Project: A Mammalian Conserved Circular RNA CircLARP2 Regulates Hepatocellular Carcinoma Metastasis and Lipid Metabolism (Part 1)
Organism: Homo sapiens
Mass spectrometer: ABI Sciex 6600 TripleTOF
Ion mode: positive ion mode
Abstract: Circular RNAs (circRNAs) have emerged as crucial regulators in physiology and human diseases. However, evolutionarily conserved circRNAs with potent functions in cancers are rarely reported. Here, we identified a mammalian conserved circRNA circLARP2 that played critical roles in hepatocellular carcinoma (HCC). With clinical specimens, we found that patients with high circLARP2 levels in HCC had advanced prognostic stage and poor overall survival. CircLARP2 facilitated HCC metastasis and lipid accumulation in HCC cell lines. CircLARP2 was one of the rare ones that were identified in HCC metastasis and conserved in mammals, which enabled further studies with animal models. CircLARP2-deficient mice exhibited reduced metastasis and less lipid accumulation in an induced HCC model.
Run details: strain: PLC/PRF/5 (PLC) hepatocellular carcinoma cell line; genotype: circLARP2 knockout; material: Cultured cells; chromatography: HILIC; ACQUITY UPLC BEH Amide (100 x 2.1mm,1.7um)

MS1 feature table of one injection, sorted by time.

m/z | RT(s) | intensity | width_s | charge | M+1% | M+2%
489.2603 | 166 | 4.1e6 | 7 | 1 | 30 | 5
314.3411 | 166 | 2.6e6 | 9 | 1 | 29 | -
454.3883 | 166 | 2.0e6 | 10 | 1 | 32 | -
511.5189 | 166 | 2.0e6 | 6 | 1 | 37 | 8
356.2611 | 166 | 1.9e6 | 8 | - | - | -
336.3254 | 166 | 1.7e6 | 8 | 1 | 24 | -
550.3857 | 167 | 7.9e6 | 7 | 1 | 30 | 7
381.2416 | 167 | 3.3e6 | 7 | 1 | 19 | -
436.3543 | 167 | 3.0e6 | 11 | 1 | 28 | 4
298.3462 | 168 | 2.0e6 | 9 | 1 | 22 | -
504.3050 | 172 | 1.7e6 | 11 | 1 | 27 | -
482.3233 | 173 | 8.3e6 | 11 | 1 | 28 | 6
392.3125 | 173 | 1.7e6 | 9 | - | - | -
647.5019 | 176 | 1.9e7 | 8 | 1 | 39 | -
407.2571 | 176 | 1.5e7 | 8 | - | - | -
366.2308 | 176 | 1.5e7 | 8 | 1 | 23 | 3
426.2879 | 176 | 5.1e6 | 8 | 1 | 28 | -
637.4733 | 176 | 3.7e6 | 7 | 1 | 39 | 30
585.5317 | 176 | 3.1e6 | 8 | 1 | 38 | -
928.7737 | 176 | 3.1e6 | 6 | 1 | 55 | 20
723.1584 | 176 | 2.9e6 | 6 | 2 | 119 | -
631.5246 | 176 | 2.5e6 | 7 | 1 | 44 | -
361.2518 | 176 | 2.5e6 | 9 | 1 | 22 | -
918.7437 | 176 | 2.4e6 | 7 | 1 | 49 | 48
226.2159 | 176 | 2.3e6 | 9 | 1 | 21 | -
722.5240 | 176 | 2.2e6 | 5 | 1 | 42 | -
284.3305 | 176 | 1.8e6 | 8 | 1 | 17 | -
212.2003 | 176 | 1.8e6 | 8 | 1 | 21 | -
379.2244 | 176 | 1.7e6 | 8 | 1 | 19 | 36
265.2520 | 177 | 1.6e7 | 8 | 1 | 19 | 2
582.5232 | 177 | 1.0e7 | 6 | 2 | 75 | -
247.2414 | 177 | 8.5e6 | 8 | 1 | 18 | -
441.8877 | 177 | 5.2e6 | 6 | 2 | 58 | -
270.3148 | 177 | 4.5e6 | 9 | 1 | 19 | -
299.3050 | 177 | 1.8e6 | 7 | 1 | 26 | -
508.3399 | 177 | 1.7e6 | 7 | 1 | 28 | -
330.2455 | 177 | 1.7e6 | 8 | - | - | -
240.2316 | 177 | 1.6e6 | 8 | - | - | -
408.2605 | 179 | 3.3e6 | 9 | - | - | -
665.4660 | 179 | 1.9e6 | 5 | 1 | 54 | -
696.5068 | 180 | 3.1e6 | 6 | 1 | 39 | 12
313.2730 | 180 | 1.7e6 | 12 | - | - | -
557.3874 | 180 | 1.6e6 | 11 | 1 | 40 | -
397.2916 | 183 | 1.2e7 | 8 | 1 | 23 | 3
509.3787 | 183 | 3.7e6 | 12 | 1 | 18 | -
415.2357 | 183 | 2.6e6 | 8 | 1 | 18 | -
388.3928 | 185 | 2.6e7 | 10 | 1 | 29 | 4
408.3077 | 185 | 5.6e6 | 7 | 1 | 25 | -
353.2655 | 185 | 4.4e6 | 9 | 1 | 21 | -
250.1773 | 185 | 3.1e6 | 7 | 1 | 13 | -
266.1722 | 185 | 1.8e6 | 7 | 1 | 12 | -
530.4048 | 185 | 1.8e6 | 9 | 1 | 33 | 9
508.3753 | 186 | 1.3e7 | 12 | - | - | -
431.3836 | 186 | 1.0e7 | 6 | 1 | 26 | 5
226.1797 | 186 | 1.7e6 | 7 | 1 | 13 | -
228.1954 | 187 | 4.0e6 | 8 | 1 | 15 | -
411.3073 | 199 | 1.6e7 | 9 | 1 | 24 | 3
466.3286 | 199 | 7.2e6 | 10 | 1 | 26 | 4
431.3836 | 205 | 7.0e6 | 8 | 1 | 28 | 4
228.1954 | 205 | 2.8e6 | 9 | 1 | 14 | -
413.3230 | 207 | 1.9e7 | 10 | 1 | 25 | 3
391.3411 | 207 | 1.8e6 | 9 | 1 | 22 | -
436.3990 | 207 | 1.7e6 | 10 | 1 | 28 | 5
398.4352 | 222 | 2.1e6 | 10 | 1 | 28 | 5
328.3205 | 228 | 1.9e6 | 9 | 1 | 23 | -
415.2981 | 234 | 1.7e6 | 12 | 1 | 25 | 3
339.2868 | 239 | 2.0e6 | 10 | 1 | 22 | -
365.3020 | 249 | 2.1e6 | 9 | 1 | 22 | -
284.2942 | 250 | 1.6e7 | 9 | 1 | 20 | 2
310.3097 | 259 | 4.4e6 | 10 | 1 | 23 | 3
332.2917 | 259 | 2.2e6 | 10 | 1 | 24 | -
426.4660 | 268 | 1.7e6 | 11 | 1 | 29 | -
558.4357 | 269 | 1.3e7 | 11 | 1 | 42 | 11
381.2966 | 272 | 9.0e6 | 8 | 1 | 21 | 3
425.3227 | 273 | 5.9e6 | 9 | 1 | 27 | 3
443.2672 | 273 | 2.7e6 | 10 | 1 | 23 | 4
485.5031 | 279 | 3.9e6 | 11 | 1 | 38 | -
536.4064 | 279 | 2.3e6 | 14 | 1 | 44 | -
336.3252 | 279 | 1.8e6 | 10 | 1 | 19 | -
279.1584 | 282 | 5.5e6 | 9 | 1 | 22 | -
464.3724 | 282 | 5.4e6 | 11 | 1 | 34 | -
543.2230 | 282 | 4.6e6 | 10 | 1 | 32 | -
492.4038 | 282 | 4.1e6 | 12 | 1 | 28 | -
865.5116 | 282 | 3.0e6 | 8 | 1 | 61 | -
478.3881 | 282 | 2.3e6 | 12 | 1 | 34 | -
301.1402 | 282 | 2.2e6 | 9 | 1 | 18 | -
535.2927 | 282 | 2.0e6 | 9 | 1 | 37 | -
209.0803 | 283 | 1.1e7 | 9 | 1 | 12 | -
516.2622 | 283 | 2.6e6 | 10 | - | - | -
611.2099 | 283 | 1.6e6 | 10 | 1 | 35 | -
288.9214 | 285 | 3.1e6 | 98 | - | - | -
456.4401 | 290 | 1.5e7 | 10 | 1 | 32 | -
449.3520 | 293 | 3.8e6 | 10 | 1 | 30 | 4
494.3598 | 301 | 4.4e6 | 12 | 1 | 29 | 4
441.3545 | 314 | 3.6e6 | 11 | 1 | 26 | 4
539.0732 | 315 | 3.8e6 | 7 | 1 | 36 | 55
471.1045 | 321 | 1.1e7 | 12 | 1 | 22 | 60
473.3172 | 324 | 8.1e6 | 8 | 1 | 30 | 6
518.3751 | 324 | 3.3e6 | 8 | 1 | 35 | 9
417.2544 | 324 | 1.6e6 | 10 | 1 | 25 | -
510.4512 | 351 | 1.6e6 | 13 | 1 | 37 | 7
606.4482 | 356 | 3.0e6 | 16 | 1 | 35 | 8
660.4246 | 365 | 5.3e6 | 9 | 1 | 46 | 11
688.4557 | 365 | 1.8e6 | 7 | 1 | 48 | 14
615.3667 | 366 | 4.3e6 | 11 | 1 | 43 | 10
312.3253 | 370 | 2.8e6 | 7 | - | - | -
321.3144 | 371 | 1.8e7 | 8 | 1 | 30 | 3
303.3037 | 371 | 4.4e6 | 8 | 1 | 24 | -
376.2961 | 371 | 1.7e6 | 4 | - | - | -
487.3324 | 371 | 1.6e6 | 6 | 1 | 27 | -
697.6562 | 373 | 8.8e6 | 6 | 1 | 54 | 8
422.2929 | 374 | 4.5e6 | 9 | 1 | 27 | -
759.6265 | 374 | 3.9e6 | 7 | 1 | 57 | 17
463.3195 | 374 | 2.8e6 | 11 | 1 | 22 | -
482.3504 | 374 | 1.6e6 | 9 | 1 | 23 | -
490.2805 | 374 | 1.6e6 | 9 | - | - | -
647.5105 | 376 | 3.2e6 | 8 | 1 | 36 | -
528.4974 | 379 | 2.4e6 | 9 | 1 | 33 | -
586.4671 | 386 | 3.8e6 | 8 | 1 | 42 | 12
513.5346 | 389 | 3.3e6 | 8 | 1 | 36 | 7
360.3228 | 390 | 2.0e6 | 7 | 1 | 23 | -
650.4743 | 390 | 1.8e6 | 10 | 1 | 36 | 8
673.5266 | 392 | 3.8e6 | 8 | 1 | 39 | 9
484.4715 | 395 | 1.7e7 | 10 | 1 | 31 | 6
934.6385 | 396 | 4.6e6 | 8 | 1 | 60 | 21
962.6697 | 397 | 6.5e6 | 7 | 1 | 63 | 22
955.5677 | 397 | 5.9e6 | 6 | 1 | 61 | 25
939.5938 | 397 | 4.6e6 | 6 | 1 | 59 | 21
676.4901 | 404 | 1.7e6 | 15 | 1 | 39 | -
484.4716 | 408 | 1.0e7 | 8 | 1 | 32 | 6
344.2942 | 409 | 6.0e6 | 6 | 1 | 26 | 2
660.4253 | 422 | 2.1e6 | 19 | 1 | 41 | -
661.5266 | 423 | 3.7e6 | 9 | 1 | 40 | 9
776.5782 | 428 | 8.8e6 | 8 | 1 | 45 | 12
615.3668 | 429 | 2.6e6 | 32 | 1 | 46 | 12
719.5684 | 433 | 3.0e6 | 8 | 1 | 46 | 10
752.5207 | 438 | 5.2e6 | 9 | 1 | 46 | 13
1372.7932 | 440 | 2.2e6 | 7 | 1 | 73 | 31
687.5421 | 440 | 1.6e6 | 12 | 1 | 47 | 10
691.5371 | 443 | 2.1e6 | 8 | 1 | 40 | 12
556.5289 | 448 | 7.5e6 | 8 | 1 | 38 | 8
512.4664 | 448 | 1.6e6 | 15 | 1 | 33 | -
623.5022 | 451 | 2.7e6 | 12 | 1 | 48 | 13
662.5104 | 453 | 1.7e6 | 15 | 1 | 45 | 12
634.4791 | 454 | 3.2e6 | 10 | 1 | 38 | -
608.4635 | 455 | 8.2e6 | 9 | 1 | 33 | 9
739.5344 | 455 | 1.8e6 | 8 | 1 | 47 | 14
1356.7976 | 456 | 2.4e7 | 7 | 1 | 73 | 31
1378.7796 | 456 | 1.4e7 | 8 | 1 | 74 | 33
717.5524 | 456 | 1.1e7 | 8 | 1 | 45 | 12
1338.7871 | 456 | 3.0e6 | 7 | 1 | 83 | 27
1401.8561 | 456 | 2.9e6 | 7 | 1 | 70 | 36
1373.8231 | 456 | 2.6e6 | 8 | 1 | 83 | 25
712.5255 | 456 | 2.0e6 | 7 | 1 | 46 | 12
1394.7499 | 456 | 1.9e6 | 8 | 1 | 60 | 34
1400.7607 | 457 | 2.0e6 | 8 | 1 | 71 | 35
339.2887 | 458 | 5.7e6 | 17 | 1 | 23 | 2
750.5618 | 458 | 3.7e6 | 8 | 1 | 51 | 11
843.5127 | 458 | 1.8e6 | 18 | - | - | -
385.2727 | 459 | 2.4e6 | 18 | 1 | 33 | -
878.5671 | 461 | 3.0e6 | 9 | 1 | 59 | 21
442.3531 | 462 | 1.8e6 | 7 | 1 | 32 | -
429.3718 | 463 | 2.0e6 | 8 | 1 | 32 | -
1085.6688 | 463 | 1.6e6 | 7 | 1 | 57 | 27
1153.7179 | 464 | 4.8e6 | 6 | 1 | 67 | 29
1175.7003 | 464 | 2.8e6 | 8 | 1 | 65 | 23
520.5078 | 465 | 2.6e6 | 13 | 1 | 39 | -
803.5200 | 465 | 2.1e6 | 9 | 1 | 44 | -
702.5045 | 466 | 5.7e6 | 15 | 1 | 45 | -
821.5303 | 466 | 2.1e6 | 12 | 1 | 43 | -
713.4971 | 467 | 6.7e6 | 8 | 1 | 45 | 15
638.4506 | 467 | 3.5e6 | 9 | 1 | 47 | -
1372.0603 | 468 | 5.1e6 | 6 | 1 | 81 | 42
765.5108 | 468 | 3.1e6 | 9 | 1 | 42 | -
556.5287 | 469 | 1.5e7 | 9 | 1 | 40 | -
1350.0775 | 469 | 4.1e6 | 5 | 1 | 89 | 36
759.4944 | 469 | 2.2e6 | 9 | 1 | 52 | -
366.3722 | 470 | 7.4e6 | 5 | 1 | 23 | -
722.5326 | 470 | 2.9e6 | 7 | - | - | -
657.5313 | 470 | 2.2e6 | 9 | 1 | 45 | -
736.4901 | 470 | 2.2e6 | 9 | 1 | 58 | 24
340.3566 | 471 | 8.1e6 | 5 | 1 | 26 | -
623.5018 | 471 | 5.2e6 | 6 | 1 | 41 | -
776.5771 | 471 | 4.5e6 | 7 | 1 | 48 | -
800.5180 | 472 | 7.1e6 | 8 | 1 | 48 | 21
614.4981 | 472 | 2.1e6 | 8 | - | - | -
573.4864 | 472 | 1.9e6 | 5 | 1 | 38 | -
1353.0390 | 472 | 1.8e6 | 6 | 1 | 63 | -
834.5917 | 473 | 2.4e6 | 7 | 1 | 59 | -
492.4766 | 473 | 2.2e6 | 8 | 1 | 38 | -
311.2572 | 473 | 2.0e6 | 19 | 1 | 32 | -
816.5814 | 473 | 1.7e6 | 6 | - | - | -
856.5732 | 474 | 3.2e6 | 7 | 1 | 48 | -
541.5655 | 474 | 2.8e6 | 7 | 1 | 42 | -
641.4130 | 474 | 2.2e6 | 7 | 1 | 32 | -
615.5012 | 474 | 1.6e6 | 5 | - | - | -
830.4443 | 474 | 1.6e6 | 7 | - | - | -
716.4606 | 475 | 5.7e6 | 7 | 1 | 44 | 15
1356.0029 | 475 | 4.9e6 | 6 | 1 | 94 | 35
1377.9851 | 475 | 4.5e6 | 6 | 1 | 64 | 36
